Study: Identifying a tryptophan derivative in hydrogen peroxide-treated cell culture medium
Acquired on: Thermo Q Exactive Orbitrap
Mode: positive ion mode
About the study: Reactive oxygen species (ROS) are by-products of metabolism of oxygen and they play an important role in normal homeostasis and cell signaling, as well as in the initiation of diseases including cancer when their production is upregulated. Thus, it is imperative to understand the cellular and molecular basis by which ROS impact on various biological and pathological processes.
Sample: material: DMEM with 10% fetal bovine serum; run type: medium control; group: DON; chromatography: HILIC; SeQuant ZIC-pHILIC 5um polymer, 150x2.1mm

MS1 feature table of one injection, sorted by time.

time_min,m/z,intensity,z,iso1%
8.05,194.1532,4.8e4,-,-
8.05,149.0232,4.5e4,-,-
8.05,270.0573,4.4e4,-,-
8.05,105.0504,4.3e4,-,-
8.05,416.2126,4.3e4,-,-
8.05,154.0651,4.0e4,-,-
8.05,104.0724,3.9e4,-,-
8.05,148.0965,3.9e4,-,-
8.07,138.0781,1.5e5,-,-
8.07,70.0657,1.4e5,-,-
8.07,133.0597,1.2e5,-,-
8.07,272.1246,1.2e5,-,-
8.07,232.0937,8.3e4,-,-
8.07,139.0802,5.9e4,-,-
8.07,108.0665,5.5e4,-,-
8.07,194.1169,4.2e4,-,-
8.07,232.1172,4.1e4,-,-
8.07,109.0433,4.0e4,-,-
8.09,249.0601,1.9e5,-,-
8.09,184.0711,1.7e5,-,-
8.09,206.0940,8.8e4,-,-
8.09,143.0727,4.3e4,-,-
8.14,88.0909,2.7e5,-,-
8.14,188.1165,1.1e5,-,-
8.14,138.0774,9.3e4,-,-
8.16,88.0609,1.8e5,-,-
8.16,205.0424,1.2e5,-,-
8.16,212.1489,1.0e5,-,-
8.16,157.0970,4.9e4,-,-
8.16,89.0732,4.6e4,-,-
8.16,274.1386,4.2e4,-,-
8.18,138.0546,4.3e5,-,-
8.18,164.0915,2.9e5,-,-
8.18,227.1130,1.5e5,-,-
8.18,199.1991,8.1e4,-,-
8.18,295.1278,4.7e4,-,-
8.20,156.1081,1.6e5,-,-
8.22,294.1802,4.8e4,-,-
8.22,225.1954,4.0e4,-,-
8.24,84.0813,8.3e4,-,-
8.24,191.1020,7.1e4,-,-
8.24,288.1544,6.0e4,-,-
8.24,236.1484,5.6e4,-,-
8.27,112.0872,8.7e4,-,-
8.29,204.0862,3.7e5,-,-
8.29,222.0965,1.4e5,-,-
8.29,200.1752,4.1e4,-,-
8.31,244.0785,4.7e5,1,6
8.31,187.1073,3.7e5,-,-
8.31,221.0914,1.4e5,-,-
8.31,157.0604,9.9e4,-,-
8.31,137.1164,7.6e4,-,-
8.31,186.0757,7.3e4,-,-
8.31,266.0737,6.7e4,-,-
8.31,144.0346,5.6e4,-,-
8.31,98.0432,4.2e4,-,-
8.31,331.2329,3.6e4,-,-
8.33,112.0508,4.2e5,1,2
8.33,244.0920,3.2e5,1,9
8.33,173.0416,9.0e4,-,-
8.36,144.0975,4.6e4,-,-
8.36,194.0529,4.0e4,-,-
8.40,237.0862,1.9e5,-,-
8.40,126.0551,7.0e4,-,-
8.40,206.1147,6.8e4,-,-
8.40,194.0476,5.9e4,-,-
8.40,90.0555,4.6e4,-,-
8.43,194.1018,4.7e4,-,-
8.49,146.0922,3.9e4,-,-
8.49,118.0501,3.6e4,-,-
8.52,217.1176,3.8e5,1,8
8.52,128.9535,3.6e5,-,-
8.52,97.9918,2.1e5,-,-
8.52,120.1021,1.4e5,-,-
8.52,100.0397,1.3e5,-,-
8.52,257.1234,9.9e4,-,-
8.52,203.1384,4.6e4,-,-
8.52,122.0936,3.8e4,-,-
8.56,86.0606,1.0e5,-,-
8.56,182.0477,5.3e4,-,-
8.59,156.0762,4.3e5,-,-
8.59,165.0877,3.8e5,-,-
8.59,198.1232,3.6e5,1,6
8.59,148.0965,1.0e5,-,-
8.59,229.1539,8.3e4,1,10
8.59,174.0382,5.3e4,-,-
8.59,120.0657,5.3e4,-,-
8.59,141.0507,5.0e4,-,-
8.59,137.9837,4.0e4,-,-
8.59,126.0661,3.6e4,-,-
8.61,152.0564,1.6e5,-,-
8.66,72.0924,7.9e4,-,-
8.68,103.0505,3.5e5,-,-
8.68,288.2019,1.9e5,-,-
8.68,112.0998,5.7e4,-,-
8.68,202.0417,5.3e4,-,-
8.70,235.0915,3.2e5,-,-
8.70,72.0705,1.4e5,-,-
8.70,252.1180,6.2e4,-,-
8.72,212.0395,1.2e5,-,-
8.74,284.1362,1.7e5,-,-
8.74,124.0757,1.1e5,-,-
8.74,260.1958,1.0e5,-,-
8.74,274.0441,9.1e4,-,-
8.74,130.0862,8.0e4,-,-
8.74,279.1195,7.0e4,-,-
8.74,233.0891,4.3e4,-,-
8.74,104.0476,4.0e4,-,-
8.77,258.0705,4.1e5,1,8
8.77,72.0700,3.6e5,-,-
8.77,358.1837,1.4e5,-,-
8.77,127.1228,1.3e5,-,-
8.77,278.1224,1.0e5,-,-
8.77,212.1382,9.4e4,-,-
8.77,353.1670,9.3e4,-,-
8.77,178.1066,8.9e4,-,-
8.77,222.1078,7.5e4,-,-
8.77,217.0810,4.6e4,-,-
8.77,356.2163,4.5e4,-,-
8.77,118.2412,4.5e4,-,-
8.77,101.0713,4.4e4,-,-
8.77,215.0935,4.2e4,-,-
8.77,134.0811,4.2e4,-,-
8.77,468.1608,4.2e4,-,-
8.77,247.1280,3.9e4,-,-
8.79,213.0929,4.3e4,-,-
8.79,336.1193,4.1e4,-,-
8.79,117.7338,3.8e4,-,-
8.79,236.0885,3.6e4,-,-
8.81,118.0161,3.8e5,-,-
8.81,72.0921,3.3e5,1,7
8.81,212.0378,1.5e5,-,-
8.81,329.1728,1.1e5,-,-
8.81,72.0478,1.1e5,-,-
8.81,124.0244,9.2e4,-,-
8.81,220.9842,8.0e4,-,-
8.81,301.1099,7.7e4,-,-
8.81,72.1145,7.5e4,-,-
8.81,394.2059,4.9e4,-,-
8.81,257.1848,4.3e4,-,-
8.81,467.1871,4.2e4,1,35
8.81,194.1048,3.7e4,-,-
8.83,159.1121,1.9e5,-,-
8.83,212.1489,1.4e5,-,-
8.83,238.0853,1.1e5,-,-
8.83,194.0839,9.1e4,-,-
8.83,390.1896,7.7e4,-,-
8.83,166.0717,7.4e4,-,-
8.83,117.7313,5.7e4,-,-
8.83,118.4426,5.5e4,-,-
8.83,396.2032,4.3e4,-,-
8.83,304.1739,3.7e4,-,-
8.85,73.0784,3.8e5,-,-
8.85,96.0812,2.3e5,-,-
8.85,140.0678,1.5e5,-,-
8.85,80.0500,8.9e4,-,-
8.85,235.1643,8.8e4,-,-
8.85,374.2121,7.9e4,-,-
8.85,263.1599,4.0e4,-,-
8.85,310.1749,3.9e4,-,-
8.85,117.7343,3.9e4,-,-
8.85,118.4397,3.9e4,-,-
8.85,147.0759,3.6e4,-,-
8.87,162.0495,3.4e5,-,-
8.87,76.0884,1.8e5,-,-
8.87,314.1374,1.1e5,-,-
8.87,126.1041,9.6e4,-,-
8.87,168.0631,7.0e4,-,-
8.87,100.0945,6.0e4,-,-
8.87,165.1260,5.1e4,-,-
8.87,298.1599,5.0e4,-,-
8.87,241.1781,4.5e4,-,-
8.90,124.1252,4.2e5,-,-
8.90,124.0754,4.0e5,-,-
8.90,196.0627,1.4e5,-,-
8.90,125.1062,1.2e5,-,-
8.90,77.1042,9.9e4,-,-
8.90,261.1433,9.2e4,-,-
8.90,380.2259,5.9e4,-,-
8.90,320.1512,5.7e4,-,-
8.90,213.0932,4.7e4,-,-
8.90,294.1437,3.7e4,-,-
8.92,72.0925,4.7e5,-,-
8.92,116.0927,2.1e5,-,-
8.92,152.0562,2.0e5,-,-
8.92,119.1127,9.2e4,-,-
8.92,120.0864,5.9e4,-,-
8.94,122.0593,2.4e5,-,-
8.94,322.0535,1.6e5,-,-
8.94,77.1039,9.9e4,-,-
8.94,73.0766,7.0e4,-,-
8.94,156.1014,4.1e4,-,-
8.96,212.0396,1.2e5,-,-
8.96,382.2012,4.8e4,-,-
8.99,337.1128,6.9e4,-,-
9.01,117.0453,3.4e5,1,14
9.01,124.0871,1.2e5,-,-
9.01,112.0872,9.0e4,-,-
9.01,122.1819,7.4e4,-,-
9.01,262.1750,5.1e4,-,-
